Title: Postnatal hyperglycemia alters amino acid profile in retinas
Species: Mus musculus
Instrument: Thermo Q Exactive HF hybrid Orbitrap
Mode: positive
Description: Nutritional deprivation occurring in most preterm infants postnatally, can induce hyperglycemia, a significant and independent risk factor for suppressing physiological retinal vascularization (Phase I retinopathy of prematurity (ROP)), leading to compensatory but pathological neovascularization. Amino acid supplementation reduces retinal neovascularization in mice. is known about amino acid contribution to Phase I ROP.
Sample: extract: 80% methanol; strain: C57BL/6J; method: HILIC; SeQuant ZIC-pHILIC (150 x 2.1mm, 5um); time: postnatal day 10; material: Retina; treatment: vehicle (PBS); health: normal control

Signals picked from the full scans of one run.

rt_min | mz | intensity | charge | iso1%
3.14 | 227.1274 | 6.0e4 | - | -
3.14 | 154.0974 | 5.0e4 | - | -
3.14 | 83.0474 | 3.6e4 | - | -
3.16 | 131.1180 | 1.9e5 | - | -
3.16 | 164.0739 | 1.3e5 | - | -
3.16 | 342.2636 | 9.4e4 | - | -
3.16 | 182.0811 | 6.6e4 | - | -
3.16 | 402.2055 | 6.3e4 | - | -
3.16 | 99.0922 | 6.0e4 | - | -
3.16 | 533.3256 | 5.8e4 | - | -
3.16 | 114.0554 | 4.3e4 | - | -
3.16 | 223.1541 | 4.1e4 | - | -
3.18 | 128.1072 | 1.4e5 | - | -
3.18 | 179.0637 | 1.2e5 | - | -
3.18 | 142.0976 | 9.7e4 | - | -
3.18 | 267.1799 | 8.7e4 | - | -
3.18 | 203.1389 | 8.3e4 | - | -
3.18 | 232.1542 | 6.6e4 | - | -
3.18 | 184.1080 | 6.5e4 | - | -
3.18 | 247.1537 | 6.2e4 | - | -
3.18 | 224.0740 | 6.2e4 | - | -
3.18 | 327.2009 | 5.7e4 | - | -
3.18 | 145.0430 | 4.9e4 | - | -
3.18 | 165.1386 | 4.4e4 | - | -
3.18 | 220.1329 | 4.0e4 | - | -
3.18 | 328.2478 | 3.5e4 | - | -
3.20 | 172.1331 | 1.2e5 | - | -
3.20 | 245.1858 | 1.1e5 | - | -
3.20 | 187.1077 | 9.6e4 | - | -
3.20 | 180.1018 | 9.3e4 | - | -
3.20 | 248.1279 | 9.0e4 | - | -
3.20 | 151.1230 | 8.2e4 | - | -
3.20 | 212.1642 | 5.0e4 | - | -
3.20 | 244.1364 | 4.3e4 | - | -
3.20 | 278.1418 | 3.7e4 | - | -
3.23 | 262.1646 | 1.7e5 | - | -
3.23 | 386.2898 | 1.2e5 | 1 | 23
3.23 | 230.1749 | 1.0e5 | - | -
3.23 | 190.1436 | 8.8e4 | - | -
3.23 | 111.1172 | 8.2e4 | - | -
3.23 | 156.1020 | 7.9e4 | - | -
3.23 | 393.2245 | 6.5e4 | - | -
3.23 | 229.1006 | 5.9e4 | - | -
3.23 | 274.1103 | 5.1e4 | - | -
3.23 | 284.1468 | 4.6e4 | - | -
3.23 | 383.7341 | 3.9e4 | - | -
3.23 | 335.2212 | 3.5e4 | - | -
3.23 | 183.1127 | 3.3e4 | - | -
3.25 | 255.0253 | 3.4e5 | 1 | 7
3.25 | 283.1748 | 3.0e5 | 1 | 10
3.25 | 215.1389 | 2.1e5 | - | -
3.25 | 316.2479 | 1.5e5 | - | -
3.25 | 188.0739 | 1.3e5 | - | -
3.25 | 161.0743 | 1.3e5 | - | -
3.25 | 384.2743 | 1.2e5 | 1 | 25
3.25 | 177.1121 | 1.1e5 | - | -
3.25 | 199.1076 | 8.5e4 | - | -
3.25 | 388.3055 | 7.8e4 | - | -
3.25 | 453.3436 | 6.7e4 | - | -
3.25 | 141.0911 | 5.8e4 | - | -
3.25 | 212.0198 | 5.4e4 | - | -
3.25 | 233.1384 | 5.3e4 | - | -
3.25 | 215.1279 | 4.9e4 | - | -
3.25 | 212.1392 | 3.5e4 | - | -
3.25 | 257.1492 | 3.4e4 | - | -
3.25 | 198.1123 | 3.4e4 | - | -
3.25 | 219.0762 | 3.0e4 | - | -
3.27 | 360.2741 | 3.0e5 | 1 | 21
3.27 | 222.1123 | 2.1e5 | - | -
3.27 | 216.0689 | 1.7e5 | - | -
3.27 | 184.0604 | 1.4e5 | - | -
3.27 | 275.1420 | 1.4e5 | - | -
3.27 | 167.1067 | 1.4e5 | - | -
3.27 | 314.2322 | 1.3e5 | - | -
3.27 | 213.1119 | 1.3e5 | - | -
3.27 | 229.1546 | 1.2e5 | - | -
3.27 | 159.0475 | 1.2e5 | - | -
3.27 | 230.1498 | 1.2e5 | - | -
3.27 | 185.1172 | 1.1e5 | - | -
3.27 | 109.1017 | 1.0e5 | - | -
3.27 | 169.0860 | 9.9e4 | - | -
3.27 | 282.1908 | 9.9e4 | - | -
3.27 | 197.1171 | 9.8e4 | - | -
3.27 | 233.0954 | 9.1e4 | - | -
3.27 | 158.1176 | 8.2e4 | - | -
3.27 | 473.2396 | 7.8e4 | - | -
3.27 | 204.0688 | 7.7e4 | - | -
3.27 | 170.0812 | 7.4e4 | - | -
3.27 | 143.1068 | 7.1e4 | - | -
3.27 | 107.0496 | 7.0e4 | - | -
3.27 | 166.0975 | 6.7e4 | - | -
3.27 | 387.7192 | 6.4e4 | 2 | 36
3.27 | 195.1016 | 6.0e4 | - | -
3.27 | 161.1284 | 6.0e4 | - | -
3.27 | 209.1382 | 6.0e4 | - | -
3.27 | 201.1596 | 6.0e4 | - | -
3.27 | 119.0640 | 5.8e4 | - | -
3.27 | 225.9990 | 5.6e4 | - | -
3.27 | 173.1286 | 5.4e4 | - | -
3.27 | 199.0964 | 4.9e4 | - | -
3.27 | 382.2586 | 4.6e4 | - | -
3.27 | 272.1601 | 4.6e4 | - | -
3.27 | 278.1054 | 4.5e4 | - | -
3.27 | 102.0919 | 4.3e4 | - | -
3.27 | 189.1233 | 4.0e4 | - | -
3.27 | 173.1172 | 3.8e4 | - | -
3.27 | 125.0964 | 3.8e4 | - | -
3.27 | 111.0809 | 3.8e4 | - | -
3.27 | 179.1278 | 3.7e4 | - | -
3.27 | 222.0915 | 3.6e4 | - | -
3.27 | 188.1392 | 3.6e4 | - | -
3.27 | 213.1484 | 3.4e4 | - | -
3.27 | 228.1593 | 3.4e4 | - | -
3.27 | 215.1754 | 3.3e4 | - | -
3.27 | 213.1231 | 3.1e4 | - | -
3.27 | 109.0652 | 3.0e4 | - | -
3.30 | 206.0845 | 3.2e5 | - | -
3.30 | 208.0967 | 2.9e5 | - | -
3.30 | 204.1230 | 2.4e5 | - | -
3.30 | 358.2586 | 2.0e5 | 1 | 25
3.30 | 180.0810 | 1.7e5 | - | -
3.30 | 288.2166 | 1.4e5 | - | -
3.30 | 348.1340 | 1.3e5 | 1 | 22
3.30 | 231.1703 | 1.2e5 | - | -
3.30 | 282.1367 | 1.2e5 | - | -
3.30 | 212.0595 | 1.2e5 | - | -
3.30 | 216.1593 | 1.2e5 | - | -
3.30 | 120.0811 | 1.2e5 | - | -
3.30 | 166.0863 | 1.1e5 | - | -
3.30 | 201.1120 | 9.4e4 | - | -
3.30 | 185.1283 | 8.8e4 | - | -
3.30 | 248.0949 | 8.7e4 | - | -
3.30 | 261.1207 | 8.7e4 | - | -
3.30 | 300.2166 | 8.2e4 | - | -
3.30 | 174.1125 | 8.1e4 | - | -
3.30 | 251.1486 | 8.1e4 | - | -
3.30 | 198.1488 | 7.5e4 | - | -
3.30 | 285.1331 | 7.2e4 | - | -
3.30 | 356.2429 | 6.9e4 | - | -
3.30 | 95.0861 | 6.9e4 | - | -
3.30 | 171.1017 | 6.7e4 | - | -
3.30 | 220.0967 | 6.6e4 | - | -
3.30 | 130.0864 | 6.6e4 | - | -
3.30 | 326.9797 | 6.6e4 | - | -
3.30 | 153.0910 | 6.0e4 | - | -
3.30 | 286.2010 | 5.7e4 | - | -
3.30 | 216.1341 | 5.3e4 | - | -
3.30 | 288.0130 | 5.3e4 | - | -
3.30 | 210.0418 | 5.2e4 | - | -
3.30 | 97.0653 | 5.1e4 | - | -
3.30 | 263.1386 | 5.0e4 | - | -
3.30 | 216.1229 | 5.0e4 | - | -
3.30 | 236.1491 | 4.7e4 | - | -
3.30 | 252.1228 | 4.6e4 | - | -
3.30 | 195.1126 | 4.2e4 | - | -
3.30 | 132.0115 | 4.0e4 | - | -
3.30 | 219.1226 | 3.8e4 | - | -
3.30 | 220.1001 | 3.7e4 | - | -
3.30 | 340.2593 | 3.6e4 | - | -
3.30 | 165.0910 | 3.6e4 | - | -
3.30 | 143.0817 | 3.4e4 | - | -
3.30 | 244.1652 | 3.4e4 | - | -
3.30 | 271.1649 | 3.4e4 | - | -
3.30 | 172.0967 | 3.2e4 | - | -
3.30 | 328.9753 | 3.2e4 | - | -
3.30 | 184.1331 | 3.1e4 | - | -
3.32 | 173.0743 | 3.1e5 | - | -
3.32 | 307.1148 | 1.2e5 | - | -
3.32 | 174.1488 | 6.4e4 | - | -
3.32 | 186.1123 | 4.7e4 | - | -
3.32 | 140.0819 | 3.0e4 | - | -
3.35 | 330.2272 | 2.2e5 | - | -
3.35 | 214.0907 | 1.7e5 | - | -
3.37 | 125.0711 | 1.5e5 | - | -
3.37 | 157.1699 | 1.2e5 | - | -
3.37 | 279.1371 | 6.4e4 | - | -
3.39 | 296.1350 | 7.1e4 | - | -
3.42 | 149.0743 | 4.0e4 | - | -
3.44 | 88.0763 | 2.4e5 | - | -
3.44 | 152.1280 | 1.3e5 | - | -
3.44 | 142.0863 | 9.8e4 | 1 | 12
3.44 | 212.1489 | 9.4e4 | - | -
3.44 | 135.1017 | 7.4e4 | - | -
3.44 | 118.1059 | 4.9e4 | - | -
3.44 | 105.0744 | 3.1e4 | - | -
3.46 | 134.0714 | 1.4e5 | - | -
3.46 | 139.0179 | 6.6e4 | - | -
3.46 | 234.9175 | 6.5e4 | - | -
3.46 | 215.0700 | 4.7e4 | - | -
3.46 | 298.3465 | 4.6e4 | - | -
3.46 | 165.0481 | 4.5e4 | - | -
3.46 | 224.0408 | 3.2e4 | - | -
3.46 | 212.0404 | 3.2e4 | - | -
3.51 | 103.0871 | 1.7e5 | - | -
3.55 | 219.0796 | 1.2e5 | 1 | 10
3.55 | 195.0585 | 6.7e4 | - | -
3.58 | 227.1751 | 1.8e5 | 1 | 12
3.58 | 190.0531 | 1.8e5 | - | -
3.58 | 168.9459 | 1.4e5 | - | -
3.58 | 152.0164 | 1.3e5 | - | -
